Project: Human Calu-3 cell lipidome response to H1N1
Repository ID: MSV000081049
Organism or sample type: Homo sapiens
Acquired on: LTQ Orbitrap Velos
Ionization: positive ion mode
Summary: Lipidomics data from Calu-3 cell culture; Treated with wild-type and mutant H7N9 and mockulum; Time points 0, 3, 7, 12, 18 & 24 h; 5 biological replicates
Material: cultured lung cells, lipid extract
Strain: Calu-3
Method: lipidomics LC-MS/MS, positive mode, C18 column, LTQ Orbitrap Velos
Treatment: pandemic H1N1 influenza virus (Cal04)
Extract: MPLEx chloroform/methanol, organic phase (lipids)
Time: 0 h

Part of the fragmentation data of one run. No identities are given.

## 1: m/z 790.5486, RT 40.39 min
605.584, 100.0
731.662, 37.4
772.458, 15.2
773.631, 14.9
781.272, 11.8
314.179, 11.1
591.222, 7.3
644.865, 7.1
734.552, 6.9
184.118, 6.3
486.445, 6.3
600.179, 5.7
670.806, 5.3
516.461, 5.0
327.217, 4.9
595.461, 3.8
311.174, 3.7
549.020, 3.5
705.379, 3.2
299.270, 3.1

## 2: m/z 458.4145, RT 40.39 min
174.146, 100.0
458.414, 83.1
325.306, 59.2
116.105, 12.8
156.136, 7.7
98.095, 7.1

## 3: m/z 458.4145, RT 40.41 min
325.310, 100.0
174.105, 53.4
441.353, 29.8
440.486, 15.4
398.290, 4.2
414.273, 3.1

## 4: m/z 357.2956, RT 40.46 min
316.854, 100.0
267.964, 31.2
326.849, 26.4
227.922, 26.1
115.037, 19.5
237.917, 7.2
317.857, 4.9
276.812, 3.9
287.004, 3.6
209.911, 3.2
298.843, 3.0

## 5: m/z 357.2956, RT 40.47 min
245.154, 100.0
115.074, 35.5
339.139, 29.4
227.073, 27.3
132.984, 21.6
340.131, 17.6
311.265, 8.6
297.126, 8.0
348.983, 5.9
283.216, 5.7
247.289, 4.3
319.325, 3.8
300.133, 3.8
301.199, 3.7
203.142, 3.3
273.200, 3.0

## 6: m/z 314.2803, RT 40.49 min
296.247, 100.0
297.300, 65.5
205.197, 36.8
270.069, 24.5
205.992, 21.3
201.975, 21.1
279.246, 20.4
240.086, 17.7
271.115, 16.9
268.120, 15.3
224.081, 15.2
226.086, 14.8
275.838, 14.3
258.158, 11.6
256.289, 10.8
269.248, 10.8
197.092, 8.2
165.170, 7.9
170.055, 7.3
282.207, 7.2
138.163, 7.1
175.129, 6.8

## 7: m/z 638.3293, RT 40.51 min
582.237, 100.0
526.175, 28.5
581.231, 13.6
525.170, 12.3
393.081, 11.3
394.082, 7.8
337.019, 5.3
470.110, 3.9
404.185, 3.2
393.417, 3.2

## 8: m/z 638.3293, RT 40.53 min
582.276, 100.0
621.425, 54.4
581.259, 11.2
620.308, 9.1
526.272, 4.3
553.166, 3.6
630.084, 3.0

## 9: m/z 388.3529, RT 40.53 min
388.353, 100.0
122.095, 57.5
105.069, 30.2

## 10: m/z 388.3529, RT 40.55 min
388.358, 100.0
122.049, 64.3
371.224, 40.5
105.091, 20.3
370.258, 5.2
330.325, 2.8
346.169, 2.4
343.207, 2.2
327.868, 2.2

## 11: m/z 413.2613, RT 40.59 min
395.307, 100.0
301.172, 50.4
269.249, 39.0
255.168, 28.5
273.179, 15.7
287.214, 13.0
396.386, 11.6
128.966, 11.3
353.216, 6.0
295.348, 5.7
171.065, 4.8
354.830, 4.8
310.280, 4.7
189.016, 4.5
185.058, 3.6
335.366, 3.4
313.172, 3.3

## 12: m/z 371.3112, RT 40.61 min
259.116, 100.0
354.974, 42.5
328.985, 35.0
241.091, 24.7
146.978, 21.8
128.984, 17.2
353.256, 14.6
194.984, 7.5
295.005, 6.1
111.062, 3.6

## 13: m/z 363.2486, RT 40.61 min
149.021, 100.0
322.848, 38.1
271.960, 13.0
332.845, 10.0
251.042, 9.2
133.084, 7.4
225.996, 6.8
92.109, 6.5
307.107, 6.1
99.114, 5.8
104.991, 5.8
216.824, 5.6
220.050, 5.6
275.737, 5.4
125.116, 5.0
134.118, 4.8
136.905, 4.8
159.807, 4.8

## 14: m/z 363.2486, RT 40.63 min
247.078, 100.0
148.987, 20.1
345.328, 19.9
265.223, 17.2
303.025, 6.0
346.254, 5.5
305.334, 4.6
355.266, 4.3
195.176, 4.3
281.169, 3.1

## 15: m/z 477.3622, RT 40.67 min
460.326, 100.0
459.349, 57.4
417.199, 22.9
458.688, 19.0
433.274, 16.5
392.035, 12.6
419.334, 12.5
468.537, 11.6
469.149, 9.2
273.306, 8.6
337.047, 8.3
441.377, 7.7
401.255, 6.7
206.898, 6.7
301.183, 6.7
445.196, 6.4
329.034, 6.1
365.675, 6.0
405.280, 6.0
315.034, 5.9
418.370, 5.7
444.526, 5.7

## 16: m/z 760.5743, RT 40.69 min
184.026, 100.0
522.464, 12.1
742.568, 10.7
743.573, 7.2
505.185, 5.3
575.645, 4.3
280.984, 4.1
674.813, 3.4
504.321, 3.3

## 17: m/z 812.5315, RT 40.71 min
725.557, 100.0
756.443, 79.2
207.956, 77.7
605.726, 61.7
714.651, 45.7
627.784, 34.5
184.074, 21.5
753.525, 17.0
700.305, 14.7
755.394, 13.3
727.604, 11.7
594.241, 11.3
784.545, 9.3
752.548, 8.9
794.160, 8.8
717.621, 8.2
739.926, 6.8
645.657, 6.1
750.465, 5.6
353.246, 4.9
393.089, 4.7
692.494, 4.6

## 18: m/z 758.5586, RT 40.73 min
184.024, 100.0
281.032, 42.1
503.118, 26.4
429.104, 19.8
740.542, 18.7
741.283, 10.0
699.511, 9.0
702.505, 9.0
504.201, 8.1
723.284, 7.6
355.134, 7.4
673.290, 5.5
282.074, 5.4
749.461, 4.7
341.313, 4.4
698.909, 4.2
674.201, 4.2
701.739, 3.3
700.563, 3.3

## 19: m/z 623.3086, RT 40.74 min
623.308, 100.0
184.071, 60.8
434.151, 41.5
435.153, 40.9
272.205, 25.3
223.049, 24.9
147.115, 23.4
273.209, 21.0
280.113, 18.2
224.052, 17.7
279.111, 17.4
455.122, 15.9
511.182, 15.0
216.143, 14.6
244.993, 14.3
271.201, 13.0
379.093, 12.6
215.141, 11.8
378.089, 11.5
433.148, 11.1
148.118, 8.9
159.078, 8.8

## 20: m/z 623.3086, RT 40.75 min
567.275, 100.0
511.381, 21.9
566.286, 21.4
510.141, 17.1
605.226, 15.2
337.210, 14.8
272.189, 12.9
271.217, 9.9
606.500, 8.8
336.314, 8.7
335.235, 5.7
435.228, 5.2
280.061, 4.4
281.158, 4.4
563.562, 4.3
455.316, 4.1
593.367, 3.9
591.087, 3.9
568.480, 3.7
160.054, 3.4
242.264, 3.2
273.275, 3.1

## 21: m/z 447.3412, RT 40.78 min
429.324, 100.0
289.151, 88.1
431.293, 86.8
141.104, 72.9
430.173, 50.5
307.274, 45.0
387.328, 36.6
438.212, 27.9
349.100, 20.3
85.118, 11.7
316.043, 9.9
359.248, 9.1
389.157, 9.1
372.252, 8.4
391.259, 8.0
411.277, 7.8
415.239, 7.8
135.141, 7.7
401.448, 7.6
364.994, 7.3
188.108, 6.9
404.159, 5.7

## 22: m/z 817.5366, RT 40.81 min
505.270, 100.0
688.421, 32.2
799.387, 27.4
632.669, 16.1
184.131, 12.7
758.663, 9.8
800.453, 9.6
457.391, 9.2
631.735, 8.7
761.614, 8.6
433.372, 8.2
757.519, 8.1
744.432, 7.2
481.231, 7.0
719.622, 6.1
659.032, 5.3
775.267, 5.2
724.403, 5.0
313.390, 4.6
772.694, 4.5
507.424, 4.3
782.859, 4.2

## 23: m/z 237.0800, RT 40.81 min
116.967, 100.0
195.033, 80.0
134.977, 10.9

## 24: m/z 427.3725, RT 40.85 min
111.043, 100.0
129.053, 60.1
101.058, 48.3
269.206, 5.6
147.063, 4.8
165.088, 3.5
164.918, 3.2

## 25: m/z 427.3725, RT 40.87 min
269.143, 100.0
287.180, 31.8
128.997, 12.4
409.324, 8.1
111.045, 4.2
410.304, 3.8

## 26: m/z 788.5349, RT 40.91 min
184.077, 100.0
603.484, 33.6
729.657, 27.9
770.684, 22.1
771.697, 19.9
703.947, 15.2
728.404, 15.1
622.615, 12.7
651.511, 12.1
732.715, 11.9
772.524, 10.4
634.188, 10.0
750.370, 9.7
703.084, 9.4
657.370, 9.3
686.866, 8.9
569.431, 8.6
558.270, 8.3
522.303, 7.5
740.361, 7.0
553.539, 6.7
725.252, 6.5

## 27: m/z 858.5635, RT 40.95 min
184.055, 100.0
771.492, 81.3
673.682, 72.6
840.813, 61.6
841.665, 44.8
850.810, 35.0
773.163, 25.2
798.671, 20.7
651.822, 16.2
185.110, 15.1
773.994, 14.5
799.611, 12.2
744.533, 12.0
821.651, 11.4
486.237, 11.4
792.403, 11.2
400.758, 10.1
825.503, 10.0
478.340, 9.3
760.677, 9.0
742.584, 8.8
824.511, 8.7

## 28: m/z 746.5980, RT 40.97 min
184.011, 100.0
605.686, 15.4
729.696, 9.8
728.580, 7.2
547.443, 4.8
661.201, 3.3

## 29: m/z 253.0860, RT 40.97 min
168.982, 100.0
229.920, 65.9
108.925, 49.7
195.033, 35.1
116.966, 31.9
132.961, 21.6
239.916, 18.5
150.954, 15.9
193.000, 15.6
126.935, 12.3
211.028, 11.9
95.084, 7.0
109.100, 6.7
235.201, 5.5
150.971, 5.1
235.163, 5.0
196.167, 4.9
123.116, 4.7
98.983, 4.1
151.146, 4.0
197.115, 4.0
207.208, 4.0

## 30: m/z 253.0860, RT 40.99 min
195.028, 100.0
211.011, 64.9
235.176, 62.1
193.089, 29.8
59.083, 26.3
169.015, 12.9
217.223, 11.6
196.118, 7.3
177.021, 6.8
111.115, 5.6
179.192, 5.0
197.168, 5.0
236.205, 4.9
175.050, 4.1
207.262, 4.0
153.151, 3.3

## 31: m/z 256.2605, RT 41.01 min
238.156, 100.0
239.199, 44.2
196.225, 20.3
221.236, 16.0
192.093, 14.5
171.084, 13.0
137.162, 10.8
211.091, 8.9
220.230, 8.4
209.187, 7.3
197.029, 7.2
183.209, 6.6
99.111, 6.2
214.045, 6.1
186.170, 6.0
216.265, 5.6
215.108, 4.5
170.121, 4.0
178.191, 3.8
210.132, 3.5

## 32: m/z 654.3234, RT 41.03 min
637.379, 100.0
636.358, 28.2
610.134, 19.8
549.417, 13.4
591.240, 12.1
567.597, 9.3
569.237, 8.6
627.558, 7.4
594.066, 5.9
597.392, 5.8
245.278, 5.3
528.569, 5.1
448.185, 4.9
556.516, 4.7
596.371, 4.7
437.111, 4.2
608.682, 4.1
598.044, 3.9
518.383, 3.5
411.295, 3.4
631.973, 3.4
644.947, 3.3

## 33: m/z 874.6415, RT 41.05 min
689.709, 100.0
787.511, 36.9
815.584, 11.7
856.641, 7.8
857.547, 5.5
830.713, 4.6
590.306, 4.5
812.348, 4.1
691.103, 3.9
849.678, 3.8
816.870, 3.6
760.619, 3.4
773.984, 3.1

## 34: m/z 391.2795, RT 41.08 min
279.086, 100.0
148.956, 86.9
113.090, 26.0
261.026, 25.6
166.967, 21.1
71.093, 7.6
373.362, 4.1

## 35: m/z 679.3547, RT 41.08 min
184.071, 100.0
185.074, 12.5
186.076, 11.7
351.867, 7.6
91.946, 7.1
596.732, 6.4
421.509, 6.1
128.055, 6.1
103.043, 5.9
112.982, 5.6
98.070, 5.4
540.224, 5.3
93.114, 4.5

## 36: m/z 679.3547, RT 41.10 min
661.382, 100.0
662.558, 85.0
184.011, 26.0
619.309, 14.1
309.248, 13.2
564.811, 11.3
567.513, 10.4
636.015, 9.6
643.866, 9.5
669.694, 6.9
623.367, 6.9
393.340, 6.8
616.658, 6.4
451.240, 6.3
573.604, 6.3
617.422, 6.3
590.274, 6.1
670.468, 6.0
265.272, 5.9
185.105, 5.7
620.297, 5.7
581.618, 5.4

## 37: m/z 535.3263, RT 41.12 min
423.202, 100.0
479.264, 19.8
367.141, 13.3

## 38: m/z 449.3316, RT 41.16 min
393.045, 100.0
431.346, 51.8
440.940, 22.9
405.261, 19.5
389.265, 18.7
432.211, 10.5
422.110, 8.5
337.304, 7.7
414.221, 7.4
291.128, 6.5
391.098, 6.2
373.364, 5.4
419.370, 4.7
309.254, 4.7
221.148, 4.0
225.176, 3.9
364.016, 3.8
447.034, 3.7
315.720, 3.5
243.022, 3.4
387.895, 3.1
377.430, 3.0

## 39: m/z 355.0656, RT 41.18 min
266.997, 100.0
337.204, 40.2
175.082, 22.6
268.045, 10.9
338.189, 9.3
255.270, 9.1
339.175, 7.7
284.836, 7.3
199.098, 6.2
299.282, 6.2
295.205, 5.6
239.203, 5.5
125.125, 5.1
291.999, 4.7
269.903, 4.4
249.254, 4.3
319.266, 4.2
131.096, 4.1
253.234, 4.0
217.092, 3.9
251.139, 3.6
113.111, 3.6

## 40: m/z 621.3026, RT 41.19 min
621.301, 100.0
509.178, 33.5
433.148, 25.6
271.202, 21.6
279.110, 18.3
453.117, 14.5
223.048, 13.8
335.172, 12.3
215.140, 11.2
565.239, 6.3
377.086, 4.4
213.161, 3.6
159.078, 3.3
243.171, 3.0
193.038, 2.9
147.115, 2.8
397.054, 2.5
321.024, 2.2
244.995, 2.2
197.129, 1.8
241.191, 1.8
189.161, 1.5

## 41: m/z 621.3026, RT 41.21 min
565.290, 100.0
509.221, 39.7
335.182, 17.5
271.196, 14.1
433.185, 9.9
241.166, 6.8
279.092, 4.5
215.112, 3.9
453.166, 3.6

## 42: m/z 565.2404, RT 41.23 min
509.236, 100.0
371.052, 75.9
547.461, 56.1
548.443, 52.3
546.395, 20.6
505.369, 18.3
335.234, 14.0
521.425, 9.3
453.234, 8.5
279.119, 8.2
504.454, 8.2
529.788, 7.9
480.173, 7.7
223.114, 7.1
528.395, 6.9
523.116, 6.0
355.301, 5.6
215.201, 5.5
446.325, 4.9
507.494, 4.7
241.215, 4.6
533.628, 4.3

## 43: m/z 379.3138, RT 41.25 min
361.201, 100.0
362.159, 41.8
319.136, 16.9
239.101, 7.3
315.832, 7.3
277.232, 5.7
303.029, 5.4
321.104, 5.0
335.142, 4.7
320.382, 4.4
302.155, 4.2
317.758, 4.2
265.301, 4.1
341.020, 4.0
137.138, 3.9
183.233, 3.8
247.046, 3.8
334.372, 3.8
141.015, 3.5
299.058, 3.5
323.341, 3.3
281.112, 3.3

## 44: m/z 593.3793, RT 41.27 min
575.522, 100.0
576.544, 51.8
584.688, 51.3
574.428, 31.0
532.970, 25.5
557.303, 23.8
577.389, 22.5
535.378, 18.9
537.344, 12.6
507.825, 12.5
534.117, 12.0
477.431, 10.7
399.236, 10.4
473.275, 10.4
387.211, 10.3
518.424, 10.2
367.900, 10.2
585.379, 10.2
547.357, 8.1
521.287, 7.8
499.366, 7.7
529.231, 7.7

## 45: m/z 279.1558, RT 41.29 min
205.016, 100.0
261.184, 29.3
149.005, 21.9
243.235, 10.0
167.016, 6.9
238.082, 4.5
215.167, 4.1
233.208, 3.2

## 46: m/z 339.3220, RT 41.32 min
95.084, 100.0
109.100, 72.2
97.100, 51.7
123.115, 45.7
267.265, 45.3
111.115, 31.3
137.131, 20.5
249.254, 13.8
151.146, 9.4
125.131, 5.8
135.115, 4.8
165.161, 4.2
149.131, 4.0
247.238, 3.6
121.100, 3.5
193.193, 3.5

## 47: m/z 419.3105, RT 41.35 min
275.087, 100.0
127.064, 32.5
293.148, 16.5
148.966, 14.6
85.078, 6.1
401.257, 3.1

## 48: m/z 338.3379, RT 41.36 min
321.296, 100.0
303.339, 51.3
254.273, 7.2
226.227, 5.1
282.321, 4.5
320.307, 4.5
240.232, 4.4
321.926, 3.8

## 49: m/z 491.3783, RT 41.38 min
473.354, 100.0
474.318, 36.5
433.130, 29.0
430.968, 18.4
455.241, 17.1
403.313, 14.2
407.109, 12.5
405.970, 11.1
449.065, 9.7
309.152, 9.1
447.098, 8.8
292.323, 8.6
453.358, 7.4
481.476, 7.1
270.333, 7.1
239.130, 7.1
347.423, 6.3
358.431, 6.2
245.046, 6.2
483.022, 6.1
429.005, 5.9
482.414, 5.2

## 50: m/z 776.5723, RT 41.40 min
758.672, 100.0
183.993, 75.0
591.650, 51.3
759.506, 8.9
767.957, 8.5
731.829, 8.2
703.550, 8.1
615.961, 7.2
713.450, 6.2
689.489, 5.0
186.046, 4.8
185.090, 4.5
656.586, 4.5
596.376, 3.8
553.210, 3.7
538.816, 3.6
476.321, 3.5
265.036, 3.3
719.049, 3.3

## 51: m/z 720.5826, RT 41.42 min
183.988, 100.0
605.656, 23.0
702.608, 16.6
703.468, 12.2
622.674, 6.4
635.062, 6.0
646.909, 4.9
535.584, 4.0
677.094, 3.5
364.284, 3.2

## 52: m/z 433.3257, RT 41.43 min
98.983, 100.0
210.947, 31.2
208.950, 24.8
320.915, 6.2
149.021, 5.0
322.911, 4.9
212.944, 3.9

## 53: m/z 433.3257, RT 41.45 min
320.869, 100.0
322.893, 72.2
293.160, 15.9
307.207, 12.2
275.030, 11.1
289.176, 10.9
210.863, 10.1
141.074, 10.1
318.913, 9.9
127.142, 9.4
208.882, 6.5
415.225, 5.7
416.337, 5.2
321.845, 4.3

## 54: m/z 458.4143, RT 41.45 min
325.306, 100.0
458.414, 78.3
174.146, 35.0
156.136, 6.7
440.404, 4.4

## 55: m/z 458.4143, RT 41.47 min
325.330, 100.0
174.131, 10.1
440.363, 7.4
441.329, 5.0

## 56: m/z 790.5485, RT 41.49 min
605.583, 100.0
731.729, 37.5
435.276, 15.7
649.555, 14.8
773.577, 11.6
747.627, 10.1
591.450, 9.5
730.347, 6.7
463.298, 6.3
353.286, 4.3
608.119, 4.0
705.369, 3.1

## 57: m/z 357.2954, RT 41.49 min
316.854, 100.0
287.003, 60.9
267.964, 33.3
326.849, 30.8
115.037, 17.5
285.006, 15.5
286.006, 11.2
268.992, 10.6
227.922, 9.9
288.002, 6.1
298.842, 6.0
317.857, 4.9
270.970, 3.1
237.918, 3.0

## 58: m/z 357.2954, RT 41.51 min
245.058, 100.0
339.253, 31.7
115.004, 29.0
132.990, 21.9
269.022, 17.7
340.168, 9.8
227.048, 9.1
296.869, 7.8
113.134, 6.2
270.001, 5.9
311.317, 4.8
231.084, 4.2
265.293, 4.1
349.241, 3.6

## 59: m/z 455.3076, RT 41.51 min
455.306, 100.0
315.152, 17.9
329.168, 10.2
323.223, 3.5
171.002, 3.1
189.013, 2.6
128.952, 1.6
225.210, 1.4
153.988, 1.3
95.085, 1.3
379.752, 1.3
130.910, 1.3
442.662, 1.2
193.082, 1.2
413.011, 1.1
227.933, 1.1
169.828, 1.0
332.294, 1.0

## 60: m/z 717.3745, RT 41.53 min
219.171, 100.0
217.156, 34.3
184.071, 22.8
163.110, 15.5
482.185, 9.2
179.104, 8.1
177.088, 7.2
161.094, 4.1

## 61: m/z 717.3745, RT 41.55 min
482.216, 100.0
217.096, 88.6
700.536, 62.1
644.411, 57.4
219.134, 55.4
699.619, 38.7
522.486, 31.8
184.112, 29.0
503.281, 19.7
643.508, 14.5
631.955, 12.1
657.622, 11.6
179.088, 11.5
163.069, 11.2
636.262, 10.5
698.674, 10.5
588.276, 9.7
161.138, 9.2
674.355, 9.1
673.400, 9.0
466.146, 8.7
484.439, 8.1

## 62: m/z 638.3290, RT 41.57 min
582.237, 100.0
526.175, 33.5
581.237, 14.7
525.172, 9.9
393.081, 7.5
394.086, 5.9
337.018, 4.8
283.259, 4.4
338.025, 3.2
311.292, 3.1

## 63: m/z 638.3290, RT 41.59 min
582.275, 100.0
621.400, 37.2
581.217, 20.7
620.399, 8.7
283.213, 5.0
629.383, 4.1
553.236, 3.4
